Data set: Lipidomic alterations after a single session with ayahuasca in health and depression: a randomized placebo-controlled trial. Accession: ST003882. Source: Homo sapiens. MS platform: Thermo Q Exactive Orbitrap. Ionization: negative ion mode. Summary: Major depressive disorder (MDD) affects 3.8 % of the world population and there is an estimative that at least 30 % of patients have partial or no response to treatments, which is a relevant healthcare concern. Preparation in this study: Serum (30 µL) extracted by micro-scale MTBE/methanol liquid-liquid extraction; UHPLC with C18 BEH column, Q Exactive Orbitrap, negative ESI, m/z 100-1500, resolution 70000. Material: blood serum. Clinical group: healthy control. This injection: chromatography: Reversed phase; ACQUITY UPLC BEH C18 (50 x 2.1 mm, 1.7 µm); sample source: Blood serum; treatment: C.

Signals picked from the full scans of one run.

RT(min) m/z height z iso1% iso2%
13.34 319.0336 2.5e5 - - -
13.34 127.9965 1.9e5 - - -
13.34 412.8952 1.9e5 - - -
13.34 429.2489 1.9e5 - - -
13.35 309.0317 4.4e5 - - -
13.35 416.9737 3.7e5 - - -
13.35 692.9979 3.2e5 - - -
13.35 342.9489 3.1e5 - - -
13.35 173.9574 2.9e5 - - -
13.35 613.0019 2.8e5 - - -
13.35 205.9618 2.4e5 - - -
13.35 314.9278 2.3e5 - - -
13.35 454.9405 2.2e5 - - -
13.35 232.9788 2.0e5 - - -
13.35 256.9459 2.0e5 - - -
13.36 254.9609 4.7e5 - - -
13.36 217.0899 4.5e5 - - -
13.36 209.0043 4.2e5 - - -
13.36 129.9757 3.9e5 - - -
13.36 818.5908 3.5e5 - - -
13.36 516.9513 2.8e5 - - -
13.36 433.0191 2.7e5 - - -
13.36 506.9548 2.5e5 - - -
13.36 183.1025 2.5e5 - - -
13.36 369.9678 2.3e5 - - -
13.38 255.9486 3.1e5 - - -
13.38 285.9939 3.0e5 - - -
13.38 260.9459 2.4e5 - - -
13.38 510.9666 2.1e5 - - -
13.38 285.0333 2.0e5 - - -
13.38 260.9815 1.9e5 - - -
13.38 543.2842 1.8e5 - - -
13.39 477.9861 4.6e5 - - -
13.39 188.9718 4.0e5 - - -
13.39 688.9882 4.0e5 - - -
13.39 270.9750 2.9e5 - - -
13.39 412.9503 2.4e5 - - -
13.39 216.9841 2.4e5 - - -
13.39 144.1111 1.4e5 - - -
13.40 314.9800 4.5e5 - - -
13.40 462.9688 4.4e5 - - -
13.40 750.9089 3.4e5 - - -
13.40 183.0329 3.0e5 - - -
13.40 560.9885 2.9e5 - - -
13.40 525.0187 2.5e5 - - -
13.40 592.9198 2.5e5 - - -
13.40 126.9050 2.0e5 - - -
13.41 519.0312 4.4e5 - - -
13.41 141.0113 4.0e5 - - -
13.41 351.0159 3.4e5 - - -
13.41 510.9177 3.3e5 - - -
13.41 389.0764 3.1e5 - - -
13.41 352.9780 2.6e5 - - -
13.41 418.9351 2.0e5 - - -
13.43 509.0049 4.6e5 - - -
13.43 383.0138 3.7e5 - - -
13.43 498.9664 3.3e5 - - -
13.43 361.9896 3.2e5 - - -
13.43 584.9912 3.2e5 - - -
13.43 206.9803 3.0e5 - - -
13.43 189.0073 2.7e5 - - -
13.43 122.0610 2.1e5 - - -
13.43 668.9061 2.1e5 - - -
13.43 220.9808 1.9e5 - - -
13.44 376.9873 4.0e5 - - -
13.44 385.0019 3.3e5 - - -
13.44 832.9128 3.2e5 - - -
13.44 738.9585 2.7e5 - - -
13.44 380.0047 2.4e5 - - -
13.44 379.9883 2.3e5 - - -
13.44 535.9559 2.1e5 - - -
13.45 336.9665 3.7e5 - - -
13.45 590.9379 3.5e5 - - -
13.45 814.9441 3.5e5 - - -
13.45 617.9582 3.0e5 - - -
13.45 198.1134 2.3e5 - - -
13.45 125.0431 2.2e5 - - -
13.45 634.9732 2.0e5 - - -
13.45 327.1807 1.9e5 - - -
13.46 686.5684 4.2e5 - - -
13.46 518.9654 4.2e5 - - -
13.46 748.9191 4.0e5 - - -
13.46 502.9880 3.0e5 - - -
13.46 276.9312 2.8e5 - - -
13.46 576.9491 2.6e5 - - -
13.46 188.0051 1.9e5 - - -
13.46 327.1448 1.8e5 - - -
13.46 377.9889 1.7e5 - - -
13.47 552.9702 4.3e5 - - -
13.47 425.0402 3.7e5 - - -
13.47 601.0052 2.7e5 - - -
13.47 153.0919 2.0e5 - - -
13.47 188.0102 2.0e5 - - -
13.47 912.9252 1.8e5 - - -
13.47 583.0287 1.8e5 - - -
13.47 146.0247 1.5e5 - - -
13.49 472.9691 4.5e5 - - -
13.49 854.9761 3.8e5 - - -
13.49 127.9965 1.6e5 - - -
13.50 554.9716 4.6e5 - - -
13.50 542.9913 3.9e5 - - -
13.50 219.9989 3.8e5 - - -
13.50 467.3126 3.6e5 - - -
13.50 830.9210 3.0e5 - - -
13.50 415.2334 2.8e5 - - -
13.50 520.9965 2.1e5 - - -
13.50 405.2127 1.7e5 - - -
13.50 196.9513 1.5e5 - - -
13.51 682.0115 3.4e5 - - -
13.51 157.0354 3.3e5 - - -
13.51 451.2107 2.5e5 - - -
13.51 700.9799 2.3e5 - - -
13.51 226.1450 2.2e5 - - -
13.51 421.0507 2.2e5 - - -
13.51 201.1019 1.6e5 - - -
13.52 363.0074 3.6e5 - - -
13.52 345.0344 3.5e5 - - -
13.52 189.9794 3.2e5 - - -
13.52 239.1287 2.3e5 - - -
13.52 489.2701 2.1e5 - - -
13.52 536.2710 1.8e5 - - -
13.53 344.0385 4.1e5 - - -
13.53 763.0126 2.7e5 - - -
13.53 241.0563 1.5e5 - - -
13.53 367.1530 1.0e5 - - -
13.53 343.1392 1.0e5 - - -
13.55 333.1554 3.0e5 - - -
13.55 220.0105 2.5e5 - - -
13.55 447.2234 2.3e5 - - -
13.55 375.0164 2.1e5 - - -
13.55 201.0350 2.1e5 - - -
13.55 113.0607 1.8e5 - - -
13.55 379.1530 1.4e5 - - -
13.55 422.9355 1.2e5 - - -
13.55 445.2081 1.2e5 - - -
13.56 234.9756 4.1e5 - - -
13.56 275.1498 2.0e5 - - -
13.56 131.0712 2.0e5 - - -
13.56 438.1978 1.5e5 - - -
13.56 382.9815 1.3e5 - - -
13.57 375.2024 3.1e5 - - -
13.57 473.2385 2.1e5 - - -
13.57 403.1972 2.0e5 - - -
13.57 347.1711 1.9e5 - - -
13.57 419.2285 1.7e5 - - -
13.57 470.2787 1.6e5 - - -
13.57 168.9993 1.4e5 - - -
13.58 616.9881 2.6e5 - - -
13.58 389.1814 2.3e5 - - -
13.58 433.2441 2.2e5 - - -
13.58 389.2181 2.0e5 - - -
13.58 457.2803 2.0e5 - - -
13.58 429.2492 2.0e5 - - -
13.58 503.2861 1.5e5 - - -
13.58 285.1343 1.4e5 - - -
13.58 387.1664 1.3e5 - - -
13.58 561.3273 1.1e5 - - -
13.60 264.9460 4.0e5 - - -
13.60 385.0021 1.8e5 - - -
13.60 393.1687 1.5e5 - - -
13.60 229.1441 1.4e5 - - -
13.60 517.3020 1.2e5 - - -
13.61 202.9969 3.1e5 - - -
13.61 449.0973 1.9e5 - - -
13.61 201.0157 1.9e5 - - -
13.61 216.9673 1.6e5 - - -
13.61 377.9882 1.4e5 - - -
13.61 213.1135 1.3e5 - - -
13.61 399.2387 1.2e5 - - -
13.61 345.2284 1.0e5 - - -
13.62 139.0070 1.7e5 - - -
13.62 343.1762 1.6e5 - - -
13.62 216.9785 1.5e5 - - -
13.62 461.2396 1.2e5 - - -
13.63 125.8998 1.8e5 - - -
13.63 601.0060 1.8e5 - - -
13.63 359.2078 1.3e5 - - -
13.63 459.2232 1.3e5 - - -
13.63 468.3069 1.2e5 - - -
13.63 163.0399 1.2e5 - - -
13.63 461.2756 1.1e5 - - -
13.63 471.2596 9.4e4 - - -
13.64 459.2597 2.0e5 - - -
13.64 371.2071 1.8e5 - - -
13.64 409.1632 1.6e5 - - -
13.64 371.1704 1.5e5 - - -
13.64 156.9773 1.2e5 - - -
13.66 389.0763 1.9e5 - - -
13.66 478.2297 1.7e5 - - -
13.66 214.1533 1.1e5 - - -
13.66 296.0651 9.7e4 - - -
13.67 125.9001 2.8e5 - - -
13.67 140.9721 1.6e5 - - -
13.67 361.9797 1.2e5 - - -
13.67 334.9698 1.1e5 - - -
13.67 287.1136 9.3e4 - - -
13.68 136.8629 2.7e5 - - -
13.68 227.1652 2.2e5 - - -
13.68 117.0557 1.6e5 - - -
13.68 682.0115 1.5e5 - - -
13.69 125.0971 2.2e5 - - -
13.69 127.8972 1.6e5 - - -
13.69 197.0817 8.6e4 - - -
13.69 257.2121 8.3e4 - - -
13.70 141.0111 3.4e5 - - -
13.70 125.9001 2.8e5 - - -
13.70 141.0615 1.6e5 - - -
13.70 188.0103 1.1e5 - - -
13.70 209.0042 1.0e5 - - -
13.70 224.0230 9.1e4 - - -
13.72 202.9968 3.4e5 - - -
13.72 212.1291 9.0e4 - - -
13.72 141.0556 8.9e4 - - -
13.72 113.0244 8.5e4 - - -
13.72 401.1814 7.0e4 - - -
13.73 247.0135 2.6e5 - - -
13.73 171.0273 1.3e5 - - -
13.74 174.0018 2.7e5 - - -
13.74 141.0244 1.5e5 - - -
13.75 352.9173 3.2e5 - - -
13.75 197.9629 2.0e5 - - -
13.75 440.9371 1.3e5 - - -
13.75 213.0154 1.1e5 - - -
13.75 256.9454 1.0e5 - - -
13.75 260.9536 9.7e4 - - -
13.75 139.0764 6.8e4 - - -
13.75 269.1759 6.8e4 - - -
13.77 117.0193 3.0e5 - - -
13.77 358.9342 2.8e5 - - -
13.77 434.9195 2.4e5 - - -
13.77 282.9480 1.8e5 - - -
13.77 516.9224 1.6e5 - - -
13.77 843.5938 8.0e4 - - -
13.78 178.9630 2.9e5 - - -
13.78 141.0116 2.6e5 - - -
13.78 178.9505 1.4e5 - - -
13.78 230.0279 9.7e4 - - -
13.78 214.8328 9.5e4 - - -
13.78 198.1134 7.9e4 - - -
13.79 292.9052 7.1e4 - - -
13.80 221.8003 1.1e5 - - -
13.80 201.9968 8.8e4 - - -
13.82 148.9700 2.1e5 - - -
13.82 147.9629 1.2e5 - - -
13.83 225.7960 7.5e4 - - -
13.83 245.1392 6.9e4 - - -
13.84 229.1804 7.0e4 - - -
13.87 202.0290 1.6e5 - - -
13.87 396.9305 8.4e4 - - -
